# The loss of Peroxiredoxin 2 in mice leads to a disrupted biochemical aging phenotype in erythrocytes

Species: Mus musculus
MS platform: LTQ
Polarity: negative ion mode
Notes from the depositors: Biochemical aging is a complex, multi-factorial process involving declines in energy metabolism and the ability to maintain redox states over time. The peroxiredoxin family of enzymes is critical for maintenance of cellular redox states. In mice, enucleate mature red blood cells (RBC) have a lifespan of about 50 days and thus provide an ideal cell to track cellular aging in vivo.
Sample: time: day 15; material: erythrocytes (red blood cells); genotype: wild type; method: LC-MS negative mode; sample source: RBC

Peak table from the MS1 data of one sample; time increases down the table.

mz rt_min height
246.0 6.54 5.5e3
329.0 6.54 2.5e3
272.3 6.54 1.3e3
264.2 6.54 1.2e3
550.6 6.54 1.0e3
434.4 6.54 9.5e2
477.9 6.55 1.4e3
325.5 6.55 1.2e3
343.4 6.55 9.8e2
460.2 6.55 9.7e2
245.1 6.55 2.9e3
350.4 6.55 2.7e3
224.2 6.55 1.4e3
374.8 6.56 1.2e3
404.7 6.56 1.2e3
402.6 6.56 9.4e2
331.4 6.57 1.6e3
368.6 6.57 1.6e3
579.8 6.57 1.3e3
456.2 6.57 9.9e2
203.1 6.57 2.2e3
288.1 6.57 1.5e3
374.6 6.57 1.0e3
373.3 6.58 1.2e3
366.6 6.58 1.1e3
379.2 6.59 1.9e3
445.0 6.59 1.1e3
406.9 6.59 1.1e3
294.7 6.59 1.0e3
351.2 6.60 4.4e3
110.2 6.60 1.3e3
328.7 6.60 2.3e3
111.1 6.61 2.1e3
248.1 6.63 1.3e3
337.9 6.63 1.1e3
268.3 6.63 1.5e3
329.2 6.63 1.5e3
426.2 6.63 1.0e3
244.7 6.64 2.6e3
266.3 6.64 1.1e3
378.8 6.64 1.1e3
287.1 6.65 3.0e3
365.3 6.65 2.0e3
324.9 6.66 1.3e3
305.2 6.67 1.1e3
380.0 6.68 1.5e3
220.2 6.69 1.7e3
313.2 6.71 1.4e3
273.0 6.72 1.5e3
379.2 6.72 1.3e3
298.2 6.72 1.1e3
287.4 6.72 2.1e3
295.3 6.72 1.0e3
378.2 6.73 1.1e3
224.1 6.74 1.3e3
302.5 6.76 1.6e3
329.2 6.78 1.6e3
315.5 6.78 1.4e3
333.1 6.78 1.2e3
314.3 6.80 1.3e3
212.2 6.81 4.2e3
245.2 6.81 2.4e3
237.1 6.81 1.3e3
296.3 6.81 1.3e3
363.3 6.82 2.1e3
326.9 6.82 1.2e3
331.4 6.82 1.1e3
258.3 6.83 9.8e2
251.4 6.84 1.7e3
329.8 6.84 1.6e3
222.1 6.84 1.3e3
328.4 6.86 1.4e3
302.9 6.87 1.1e3
329.3 6.88 9.5e2
314.6 6.89 1.2e3
268.5 6.90 1.3e3
222.4 6.91 1.7e3
226.2 6.91 1.6e3
242.3 6.91 1.5e3
380.0 6.91 1.3e3
315.4 6.92 1.9e3
333.5 6.92 9.5e2
271.2 6.93 1.5e3
311.1 6.93 1.3e3
273.1 6.95 1.5e3
288.3 6.95 1.1e3
350.5 6.96 1.7e3
280.6 6.97 9.6e2
274.7 6.97 2.2e3
110.2 6.98 1.5e3
222.4 6.99 2.4e3
363.6 6.99 1.8e3
292.8 6.99 1.1e3
272.8 7.00 1.1e3
379.6 7.00 9.8e2
275.1 7.04 1.1e3
314.7 7.04 1.1e3
212.2 7.05 1.8e3
338.5 7.07 1.2e3
301.1 7.10 1.5e3
